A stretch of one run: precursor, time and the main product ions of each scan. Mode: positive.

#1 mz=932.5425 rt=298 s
932.5417 <100> 541.2889 <39> 470.2502 <30> 339.2083 <30> 688.3598 <29>
410.2478 <22> 341.1865 <22> 801.4449 <21> 342.1909 <20> 689.3613 <14>
802.4468 <14> 542.2896 <13> 347.1769 <12> 557.3167 <11> 660.3650 <11>
591.3601 <9> 513.2930 <9> 120.0827 <9> 460.2630 <8> 183.1531 <8>
229.1034 <8> 201.1112 <8> 244.1339 <8> 670.4015 <8> 86.0990 <8>
471.2560 <7> 324.1781 <7> 773.4526 <6>

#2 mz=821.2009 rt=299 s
341.1876 <100> 244.1333 <94> 251.1547 <68> 364.2396 <56> 120.0828 <26>
245.1319 <24> 136.0780 <21> 342.1889 <19> 223.1609 <17> 183.1510 <17>
365.2388 <16> 395.2326 <15> 455.2673 <15> 296.1658 <14> 129.1053 <14>
110.0732 <13> 252.1544 <12> 217.1349 <12> 227.1080 <12> 365.2086 <12>
195.1186 <11> 211.1467 <11> 234.1326 <11> 70.0674 <10> 376.2073 <10>
226.1233 <10> 147.0800 <10> 583.3286 <9>

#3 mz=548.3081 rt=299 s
136.0782 <100> 339.2082 <75> 165.0576 <74> 182.0841 <64> 541.2896 <55>
410.2466 <54> 470.2504 <43> 342.1901 <40> 86.0988 <35> 183.1521 <33>
120.0834 <32> 229.1040 <26> 347.1795 <23> 200.1063 <20> 411.2508 <20>
211.1476 <18> 295.1711 <18> 324.1819 <15> 542.2917 <15> 201.1095 <15>
147.0461 <14> 119.0517 <14> 513.2943 <12> 471.2546 <12> 123.0450 <12>
340.2107 <12> 529.3183 <11> 183.0882 <10>

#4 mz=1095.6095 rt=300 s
1095.6089 <100> 801.4466 <40> 688.3598 <36> 541.2891 <36> 914.5311 <32>
339.2090 <23> 470.2509 <23> 915.5349 <20> 802.4490 <20> 410.2473 <18>
670.4037 <15> 557.3196 <14> 689.3633 <13> 342.1906 <12> 347.1775 <11>
542.2953 <10> 783.4888 <10> 660.3648 <10> 773.4495 <8> 460.2649 <8>
671.4067 <7> 513.2939 <7> 332.2030 <6> 784.4961 <6> 201.1095 <6>
803.4494 <6> 471.2533 <6> 573.3509 <6>

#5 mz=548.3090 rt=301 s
136.0779 <100> 339.2089 <87> 165.0578 <85> 182.0851 <78> 410.2476 <68>
183.1533 <63> 541.2888 <58> 470.2527 <57> 86.0987 <52> 342.1909 <52>
120.0836 <49> 229.1051 <33> 211.1493 <30> 513.2950 <29> 324.1789 <27>
201.1082 <26> 123.0455 <26> 347.1781 <26> 200.1076 <24> 104.0568 <22>
542.2917 <21> 411.2536 <20> 119.0518 <19> 340.2123 <18> 471.2569 <17>
295.1706 <17> 529.3222 <16> 460.2659 <13>

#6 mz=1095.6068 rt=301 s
1095.6079 <100> 801.4447 <46> 688.3611 <38> 541.2905 <37> 914.5346 <34>
470.2516 <27> 339.2099 <26> 410.2487 <24> 802.4493 <22> 915.5352 <21>
342.1899 <18> 689.3641 <17> 557.3183 <16> 670.4016 <16> 783.4926 <15>
660.3647 <12> 460.2636 <12> 542.2964 <11> 341.1868 <9> 471.2546 <9>
347.1761 <9> 340.2123 <8> 332.2021 <8> 671.4059 <8> 803.4467 <7>
183.1542 <7> 916.5383 <7> 229.1057 <7>

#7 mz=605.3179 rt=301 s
120.0826 <100> 339.2078 <62> 355.1037 <38> 410.2466 <37> 245.1910 <34>
183.1512 <21> 345.1153 <19> 327.1072 <19> 86.0979 <18> 356.1600 <17>
535.2251 <16> 565.2470 <16> 373.1126 <16> 337.0829 <14> 325.0888 <14>
340.2113 <14> 228.1743 <14> 278.1347 <14> 422.1480 <14> 297.0966 <13>
211.1464 <13> 363.1263 <12> 233.1693 <12> 391.6826 <10> 184.1585 <9>
132.1053 <9> 121.0831 <9> 279.1009 <9>

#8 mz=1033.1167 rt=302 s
156.1416 <100> 604.3091 <75> 475.2630 <58> 292.1377 <42> 441.3146 <40>
231.1739 <40> 347.2017 <39> 169.1368 <39> 136.0778 <36> 1033.1129 <35>
730.9615 <34> 197.1309 <29> 120.0833 <29> 258.1136 <28> 244.1346 <28>
421.1796 <27> 605.3195 <27> 319.2061 <24> 211.1486 <22> 183.1532 <21>
341.1889 <20> 615.8801 <20> 86.0987 <20> 731.4683 <19> 181.0984 <17>
731.9667 <15> 310.2156 <14> 354.2200 <14>

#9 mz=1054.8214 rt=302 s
136.0784 <100> 292.1351 <95> 428.2227 <94> 647.3511 <68> 244.0967 <56>
421.1798 <56> 299.1773 <52> 928.5188 <51> 157.1358 <50> 441.3142 <47>
227.1791 <46> 405.2227 <45> 907.5027 <44> 226.1226 <39> 183.1532 <38>
357.1837 <38> 86.0987 <36> 211.1471 <35> 541.3063 <34> 129.1037 <32>
518.3098 <29> 761.4437 <29> 1054.8188 <29> 530.3490 <28> 169.1390 <26>
231.1751 <26> 1045.5789 <26> 120.0834 <25>

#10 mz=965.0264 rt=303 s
136.0779 <100> 231.1747 <70> 120.0830 <64> 858.4897 <62> 169.1375 <52>
945.5406 <51> 197.1326 <49> 638.4038 <48> 945.2104 <47> 292.1349 <47>
556.3571 <46> 907.5151 <45> 441.3146 <45> 258.1125 <45> 858.8210 <44>
421.1789 <43> 907.8493 <43> 907.1784 <40> 730.9666 <39> 858.1537 <39>
638.9084 <38> 86.0990 <38> 944.8735 <36> 615.8839 <36> 211.1499 <33>
731.4683 <33> 183.1544 <31> 425.2603 <30>

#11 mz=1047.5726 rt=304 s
339.2092 <100> 656.3188 <79> 803.3888 <64> 1047.5742 <62> 410.2472 <54>
916.4762 <52> 801.5018 <41> 344.1341 <32> 585.2800 <31> 557.3174 <31>
657.3207 <30> 804.3928 <29> 917.4787 <28> 183.1524 <25> 347.1780 <23>
591.3619 <22> 802.5031 <21> 211.1484 <21> 457.2195 <20> 670.4047 <19>
340.2124 <19> 247.0791 <13> 411.2513 <13> 672.3448 <12> 228.1726 <12>
525.2771 <12> 785.4358 <11> 460.2633 <11>

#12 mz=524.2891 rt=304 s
183.1519 <100> 339.2079 <99> 120.0831 <81> 171.0798 <70> 410.2469 <64>
219.0838 <57> 211.1477 <50> 86.0986 <40> 247.0786 <30> 200.1061 <27>
132.1045 <22> 340.2126 <22> 228.1738 <21> 344.1341 <20> 101.0730 <19>
411.2495 <17> 242.1523 <15> 245.1922 <14> 172.1114 <14> 347.1754 <13>
153.0687 <13> 70.0679 <12> 219.1174 <11> 457.2210 <10> 233.1702 <10>
382.2503 <10> 184.1552 <9> 341.1877 <9>

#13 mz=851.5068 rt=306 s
437.2118 <100> 169.1366 <58> 338.1408 <57> 409.2150 <55> 231.1747 <45>
550.2979 <40> 441.3152 <33> 183.1522 <30> 211.1483 <28> 438.2154 <24>
197.1319 <21> 324.2333 <20> 607.3219 <19> 86.0986 <16> 410.2183 <14>
630.8494 <12> 631.3499 <12> 679.8829 <12> 551.2987 <11> 442.3186 <11>
711.4072 <11> 679.3809 <10> 510.8122 <10> 735.9202 <10> 730.9633 <10>
339.1465 <10> 615.8821 <10> 731.4666 <8>

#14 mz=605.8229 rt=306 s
339.2085 <100> 182.0850 <75> 219.0836 <66> 136.0785 <62> 410.2480 <61>
171.0794 <54> 183.1528 <47> 165.0573 <45> 120.0827 <37> 211.1473 <34>
557.3187 <31> 295.1704 <31> 86.0980 <30> 247.0787 <25> 344.1339 <23>
529.3233 <22> 340.2119 <21> 347.1783 <20> 200.1064 <18> 228.1763 <15>
411.2522 <14> 558.3194 <12> 313.1929 <11> 123.0460 <10> 457.2212 <10>
183.0866 <9> 227.1802 <9> 199.1849 <9>

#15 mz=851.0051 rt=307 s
437.2115 <100> 169.1366 <72> 338.1409 <61> 409.2158 <58> 231.1748 <50>
441.3152 <35> 550.2969 <34> 211.1479 <32> 183.1525 <29> 438.2142 <26>
607.3184 <16> 86.0986 <15> 197.1317 <15> 324.2345 <15> 410.2177 <14>
711.4055 <13> 339.1441 <12> 551.3009 <12> 630.8533 <11> 683.4124 <10>
442.3191 <9> 70.0678 <9> 615.8822 <9> 631.3532 <9> 510.8119 <9>
170.1402 <8> 679.3794 <8> 736.4232 <8>

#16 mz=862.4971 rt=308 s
862.4970 <100> 437.2108 <14> 169.1370 <11> 409.2157 <10> 338.1401 <9>
231.1737 <9> 550.2971 <5> 441.3145 <5> 812.4607 <5> 183.1516 <5>
211.1493 <5> 812.9580 <4> 438.2132 <4> 742.4561 <4> 607.3198 <4>
741.9582 <4> 324.2342 <3> 197.1323 <3> 86.0988 <3> 754.8978 <3>
442.3227 <2> 70.0676 <2> 630.8517 <2> 631.3549 <2> 136.0785 <2>
410.2211 <2> 813.4637 <2> 736.4257 <2>

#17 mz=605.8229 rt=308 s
339.2080 <100> 136.0777 <82> 410.2463 <76> 165.0576 <72> 182.0851 <71>
171.0795 <69> 219.0835 <65> 183.1536 <53> 86.0983 <41> 211.1472 <40>
120.0820 <39> 295.1715 <38> 344.1339 <29> 347.1775 <26> 557.3159 <23>
200.1076 <23> 340.2110 <23> 529.3215 <19> 247.0774 <18> 228.1744 <16>
184.1552 <14> 219.1165 <14> 411.2466 <13> 212.1508 <13> 123.0444 <12>
311.2137 <12> 220.0856 <11> 147.0464 <11>

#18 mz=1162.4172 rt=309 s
1151.7134 <100> 441.3137 <90> 730.9672 <73> 231.1742 <70> 1152.7139 <68>
169.1359 <68> 731.4666 <66> 475.2307 <63> 197.1314 <63> 421.1787 <53>
1094.6942 <51> 136.0777 <46> 216.1277 <45> 311.2031 <44> 234.1376 <44>
339.2000 <42> 120.0830 <42> 227.1081 <40> 321.1859 <40> 731.9689 <39>
310.2195 <39> 615.8821 <39> 211.1482 <39> 583.3325 <38> 293.1894 <38>
1095.6921 <37> 258.1125 <37> 292.1343 <35>

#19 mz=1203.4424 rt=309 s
1151.7142 <100> 731.4654 <94> 441.3131 <81> 197.1307 <73> 730.9661 <71>
539.3276 <70> 939.5344 <66> 169.1370 <65> 1152.7139 <65> 1117.2892 <62>
231.1741 <61> 136.0778 <57> 421.1814 <51> 1094.6927 <51> 426.2427 <49>
120.0825 <49> 292.1365 <48> 1117.6196 <47> 735.4481 <46> 852.8163 <43>
731.9680 <42> 977.5604 <41> 1116.9543 <40> 211.1480 <39> 853.1481 <38>
1117.9493 <38> 940.1979 <35> 86.0977 <33>

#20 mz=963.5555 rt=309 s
136.0779 <100> 231.1738 <81> 169.1367 <80> 120.0826 <79> 197.1327 <71>
244.1332 <52> 86.0992 <52> 441.3161 <48> 183.1523 <47> 292.1334 <45>
129.1029 <44> 226.1216 <40> 227.1059 <40> 217.1369 <39> 326.1761 <36>
258.1105 <36> 245.1314 <36> 475.2313 <34> 70.0670 <34> 615.8818 <34>
341.1891 <34> 583.3339 <33> 929.0149 <31> 299.2129 <30> 342.1918 <29>
101.0723 <29> 211.1481 <29> 181.1029 <29>

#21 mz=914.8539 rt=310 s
227.1059 <100> 475.2300 <98> 583.3336 <96> 653.3736 <78> 326.1779 <57>
340.1674 <56> 453.2532 <55> 584.3336 <48> 197.1326 <43> 342.1878 <39>
226.1220 <38> 638.3616 <38> 244.1333 <38> 455.2732 <37> 120.0824 <35>
199.1111 <33> 296.2005 <33> 654.3768 <30> 245.1336 <30> 476.2348 <29>
217.1365 <28> 169.1347 <27> 425.2578 <26> 136.0783 <24> 555.3364 <24>
249.1320 <23> 86.0976 <23> 70.0665 <23>

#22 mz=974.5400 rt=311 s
365.1989 <100> 392.1981 <66> 478.2864 <62> 410.2100 <43> 323.1786 <40>
491.2681 <35> 840.4963 <34> 120.0839 <34> 110.0735 <28> 226.1226 <28>
245.1319 <28> 395.2376 <27> 969.8680 <24> 219.1372 <24> 136.0778 <23>
251.1516 <22> 217.1354 <22> 244.1377 <22> 313.1566 <21> 526.2786 <20>
970.1984 <20> 86.0976 <19> 296.1649 <18> 969.5211 <18> 278.1569 <18>
366.2060 <18> 211.1477 <18> 509.2794 <18>

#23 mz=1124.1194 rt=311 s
169.1359 <100> 730.9650 <95> 441.3154 <90> 310.2174 <90> 197.1319 <90>
136.0777 <85> 731.4680 <83> 231.1739 <71> 120.0830 <62> 421.1787 <59>
213.1631 <59> 744.0911 <58> 1008.5600 <57> 1008.8947 <56> 1094.6915 <52>
185.1673 <51> 292.1339 <49> 615.8830 <48> 830.8099 <48> 744.4227 <48>
1009.2328 <46> 831.1447 <46> 258.1119 <46> 1115.6317 <45> 583.3356 <45>
731.9674 <45> 1095.6906 <44> 409.2882 <40>

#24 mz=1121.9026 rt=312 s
197.1316 <100> 169.1361 <89> 136.0775 <71> 310.2188 <70> 120.0832 <68>
441.3129 <57> 231.1740 <53> 213.1632 <53> 185.1671 <52> 744.0901 <49>
731.4628 <45> 730.9632 <43> 292.1315 <42> 258.1129 <39> 86.0983 <38>
583.3336 <38> 1008.8970 <37> 226.1222 <34> 211.1475 <33> 1008.5641 <32>
326.1757 <32> 1095.6960 <31> 1094.6986 <30> 296.2007 <30> 244.1331 <30>
421.1791 <30> 743.7569 <28> 409.2874 <27>

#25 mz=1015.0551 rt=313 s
583.3358 <100> 475.2298 <77> 201.1267 <74> 326.1747 <66> 245.1331 <62>
227.1060 <61> 120.0833 <61> 638.3592 <59> 392.1982 <51> 244.1318 <50>
300.1972 <49> 217.1371 <46> 342.1893 <46> 136.0786 <44> 584.3327 <43>
197.1316 <42> 455.2734 <42> 296.2018 <39> 226.1224 <38> 323.1760 <36>
169.1353 <32> 199.1109 <32> 86.0985 <31> 296.1651 <29> 340.1694 <29>
933.5581 <27> 395.2678 <26> 308.2003 <25>

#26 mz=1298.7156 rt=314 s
475.2286 <100> 583.3350 <79> 227.1067 <52> 638.3599 <34> 1057.5562 <31>
584.3376 <29> 326.1784 <26> 341.1853 <25> 1032.6251 <23> 1058.5580 <22>
476.2352 <20> 342.1854 <19> 296.2024 <18> 455.2723 <17> 340.1672 <16>
169.1368 <15> 453.2507 <13> 814.9356 <12> 537.3146 <12> 1033.6337 <12>
199.1124 <12> 245.1290 <12> 395.2713 <12> 365.2278 <11> 249.1344 <11>
197.1314 <11> 244.1325 <10> 477.2281 <10>

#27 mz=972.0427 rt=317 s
136.0776 <100> 120.0828 <78> 169.1360 <56> 231.1725 <48> 197.1318 <48>
251.1486 <46> 269.1539 <45> 217.1376 <42> 183.1524 <40> 86.0985 <40>
211.1476 <39> 292.1339 <39> 278.1531 <34> 110.0725 <32> 395.2322 <31>
245.1328 <29> 258.1129 <28> 410.2112 <28> 365.2004 <27> 187.1469 <27>
478.2860 <25> 421.1802 <25> 279.1378 <25> 367.2413 <25> 441.3157 <25>
70.0675 <24> 638.3580 <24> 226.1217 <23>

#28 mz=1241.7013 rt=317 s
1151.7114 <100> 1131.5923 <90> 649.3309 <89> 864.4644 <87> 441.3130 <83>
864.9636 <79> 1241.7031 <77> 730.9648 <76> 1131.0891 <76> 734.3849 <72>
807.9180 <70> 921.0042 <69> 921.5092 <67> 731.4648 <66> 649.8342 <64>
808.4207 <59> 1152.7131 <56> 734.8843 <55> 1132.0945 <50> 722.8675 <47>
613.8119 <46> 1094.6897 <46> 421.1785 <43> 723.3663 <40> 922.0062 <40>
779.4117 <39> 865.4616 <39> 261.1271 <36>

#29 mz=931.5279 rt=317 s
231.1732 <100> 649.3315 <97> 136.0771 <91> 143.1204 <77> 233.1312 <74>
649.8341 <72> 779.4109 <58> 779.9116 <58> 169.1364 <57> 261.1271 <56>
722.8651 <55> 613.8131 <55> 292.1338 <47> 734.3840 <46> 120.0829 <45>
723.3690 <45> 171.1152 <44> 211.1477 <44> 197.1313 <43> 421.1757 <42>
258.1118 <41> 86.0983 <39> 650.3336 <38> 836.4537 <38> 835.9514 <37>
614.3121 <37> 183.1521 <36> 921.5288 <35>

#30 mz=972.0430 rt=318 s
120.0834 <100> 136.0776 <75> 217.1367 <54> 197.1310 <43> 86.0970 <40>
395.2367 <37> 169.1363 <36> 129.1048 <31> 70.0668 <31> 278.1546 <30>
226.1219 <29> 231.1748 <28> 183.1511 <27> 233.0985 <27> 211.1463 <26>
292.1345 <25> 296.1648 <24> 110.0742 <23> 251.1510 <23> 245.1334 <22>
615.8822 <21> 367.2368 <21> 410.2106 <20> 226.1584 <20> 340.1693 <20>
365.2003 <19> 731.4627 <19> 101.0730 <18>

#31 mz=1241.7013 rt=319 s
1151.7064 <100> 441.3129 <98> 649.3316 <96> 864.4622 <96> 730.9644 <84>
734.3846 <81> 807.9194 <79> 1131.5919 <76> 921.5083 <68> 864.9611 <68>
1131.0897 <67> 921.0093 <67> 731.4644 <66> 1152.7147 <63> 649.8314 <62>
1132.0935 <62> 808.4175 <59> 865.4622 <59> 1094.6882 <58> 779.4070 <57>
734.8906 <54> 136.0784 <54> 231.1738 <52> 723.3676 <51> 292.1334 <50>
197.1311 <50> 233.1327 <49> 251.1539 <48>

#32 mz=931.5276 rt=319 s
136.0777 <100> 120.0827 <97> 649.3307 <80> 231.1735 <79> 169.1360 <75>
233.1332 <74> 779.4084 <64> 143.1202 <59> 197.1322 <56> 292.1342 <53>
649.8316 <48> 441.3109 <47> 722.8693 <44> 261.1273 <43> 211.1460 <42>
723.3701 <41> 613.8115 <40> 183.1521 <39> 258.1110 <38> 779.9123 <38>
86.0978 <38> 650.3339 <32> 615.8799 <32> 421.1776 <31> 836.4550 <30>
181.1012 <29> 245.1325 <28> 734.3835 <28>

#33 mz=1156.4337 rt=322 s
233.0991 <100> 217.1371 <96> 1151.7113 <76> 245.1313 <74> 120.0829 <71>
136.0772 <70> 231.1735 <67> 730.9608 <66> 1152.7112 <62> 169.1355 <61>
185.0935 <55> 261.0938 <52> 197.1316 <52> 226.1576 <51> 211.1459 <50>
714.3925 <46> 395.2349 <45> 731.4650 <45> 441.3127 <44> 326.1762 <43>
1094.6855 <42> 258.1106 <41> 958.5178 <38> 183.1513 <37> 673.3525 <34>
86.0981 <34> 367.2371 <34> 526.2770 <34>

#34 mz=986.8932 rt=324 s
120.0825 <100> 136.0778 <100> 742.3792 <82> 197.1313 <71> 169.1354 <63>
231.1729 <53> 742.8842 <53> 292.1339 <51> 211.1466 <48> 86.0980 <47>
217.1355 <41> 731.4637 <39> 183.1516 <39> 526.2615 <38> 245.1324 <38>
743.3847 <38> 367.2377 <37> 395.2331 <36> 226.1205 <35> 258.1115 <34>
129.1037 <33> 187.1468 <33> 441.3142 <32> 421.1792 <32> 310.2185 <32>
326.1752 <31> 730.9622 <31> 296.1645 <30>

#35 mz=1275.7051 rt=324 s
475.2287 <100> 583.3326 <60> 638.3609 <40> 227.1063 <39> 1057.5433 <37>
1032.6246 <29> 1058.5588 <25> 584.3372 <25> 326.1774 <23> 455.2727 <19>
476.2287 <19> 1033.6299 <17> 308.2015 <17> 639.3650 <16> 867.9747 <14>
537.3069 <12> 199.1090 <12> 908.5076 <11> 809.4280 <11> 340.1672 <10>
342.1879 <10> 226.1217 <10> 197.1315 <10> 871.4875 <10> 409.2486 <9>
933.5308 <9> 477.2253 <9> 245.1273 <9>

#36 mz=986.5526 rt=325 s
120.0814 <100> 136.0771 <98> 169.1354 <86> 742.3813 <71> 197.1301 <67>
742.8834 <60> 292.1324 <56> 231.1731 <52> 258.1111 <47> 86.0981 <47>
216.1011 <43> 526.2681 <42> 183.1519 <41> 743.3824 <41> 731.4635 <40>
211.1467 <40> 217.1360 <39> 226.1215 <39> 395.2271 <39> 730.9620 <38>
441.3151 <38> 296.1635 <35> 367.2379 <33> 324.2324 <31> 579.7989 <31>
421.1788 <31> 110.0725 <30> 101.0723 <29>

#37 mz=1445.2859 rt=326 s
1151.7046 <100> 730.9616 <99> 731.4617 <80> 1152.7096 <73> 441.3136 <70>
245.1318 <60> 233.0985 <59> 231.1733 <57> 1094.6862 <56> 217.1359 <55>
226.1553 <43> 1218.6053 <41> 731.9667 <40> 261.0930 <37> 136.0776 <35>
893.4360 <34> 615.8817 <34> 211.1473 <34> 1153.7064 <30> 1219.6045 <29>
898.5638 <29> 169.1358 <29> 714.3844 <28> 526.2745 <27> 672.9247 <27>
1095.6914 <26> 197.1311 <26> 475.2237 <26>

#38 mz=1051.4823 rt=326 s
233.0978 <100> 120.0821 <92> 217.1363 <84> 136.0773 <65> 185.0937 <57>
169.1356 <57> 245.1326 <51> 231.1725 <46> 197.1313 <42> 395.2337 <42>
226.1222 <38> 278.1541 <38> 226.1566 <35> 261.0929 <33> 183.1514 <33>
615.8757 <32> 730.9601 <32> 479.7581 <31> 475.2256 <30> 367.2361 <29>
187.1448 <28> 714.3881 <28> 296.1624 <28> 441.3142 <28> 86.0977 <27>
673.3438 <27> 633.3431 <27> 1034.6205 <26>

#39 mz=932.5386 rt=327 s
136.0775 <100> 914.5226 <82> 169.1358 <81> 231.1725 <79> 801.4421 <59>
197.1312 <54> 441.3107 <53> 292.1331 <50> 667.8511 <48> 258.1117 <45>
339.2081 <43> 915.5270 <43> 668.3504 <41> 730.9620 <41> 183.1513 <40>
688.3553 <39> 211.1454 <38> 731.4605 <36> 310.2156 <35> 86.0981 <35>
410.2452 <29> 783.4825 <29> 539.2996 <28> 616.3780 <28> 541.2833 <28>
615.8748 <28> 421.1757 <27> 603.3279 <27>

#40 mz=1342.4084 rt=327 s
475.2273 <100> 583.3313 <64> 1057.5508 <48> 227.1056 <39> 326.1753 <34>
638.3552 <33> 1058.5527 <29> 476.2310 <26> 1032.6176 <25> 584.3340 <24>
300.1961 <17> 1033.6249 <16> 455.2717 <14> 1059.5514 <14> 707.3838 <13>
908.4974 <12> 340.1622 <12> 968.0311 <11> 199.1101 <11> 609.3459 <10>
1071.6010 <10> 639.3595 <10> 933.5538 <10> 968.5334 <9> 682.3966 <9>
1072.5974 <8> 453.2493 <8> 409.2508 <8>

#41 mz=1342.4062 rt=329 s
475.2274 <100> 583.3276 <64> 227.1052 <45> 326.1731 <37> 1057.5457 <33>
1032.6160 <27> 584.3293 <26> 638.3540 <26> 476.2307 <21> 1058.5479 <20>
300.1931 <18> 455.2667 <17> 1033.6276 <14> 296.1959 <13> 199.1116 <13>
1071.5945 <13> 409.2460 <12> 477.2230 <12> 340.1637 <11> 342.1850 <11>
707.3802 <10> 639.3574 <10> 453.2475 <10> 603.2873 <10> 1059.5491 <9>
365.2172 <9> 537.3107 <9> 327.1730 <9>

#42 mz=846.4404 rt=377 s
437.1934 <100> 119.0856 <18> 415.2113 <13> 438.1991 <12> 135.0800 <7>
416.2117 <6> 281.1377 <5> 129.0558 <2> 120.0876 <2> 282.1456 <2>

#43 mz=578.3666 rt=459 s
578.3638 <100> 333.1888 <6> 345.2407 <5>

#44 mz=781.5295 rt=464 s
781.5273 <100> 184.0761 <10> 146.9801 <2>

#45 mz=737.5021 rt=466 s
737.5043 <100> 184.0741 <22> 734.5808 <2>

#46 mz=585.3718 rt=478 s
585.3728 <100> 133.0858 <5> 558.0068 <5>

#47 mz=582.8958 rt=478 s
289.1635 <100>

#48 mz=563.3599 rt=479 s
563.3594 <100> 310.3092 <10>

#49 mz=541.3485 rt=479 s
541.3447 <100> 177.1131 <5> 289.1600 <3>

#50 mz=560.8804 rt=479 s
282.2765 <100> 310.3085 <92> 177.1129 <81>

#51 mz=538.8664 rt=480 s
177.1119 <100> 133.0885 <98> 144.0797 <90>

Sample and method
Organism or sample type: Bos taurus (cow) with fermenting bacteria
Mass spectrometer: maXis
Study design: Metabolite profiling of commercial and homemade yogurts, milk with yogurt culture, and organic milk from a food metabolomics class project. Samples differ by product type and brand, with a few runs of solvent blanks and standards.
Material: yogurt
Brand: Kroger
Extract: ethanol-water (19:1)
Method: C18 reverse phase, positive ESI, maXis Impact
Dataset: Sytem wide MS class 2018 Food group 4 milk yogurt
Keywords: yogurt, milk, food, GFOP
Accession: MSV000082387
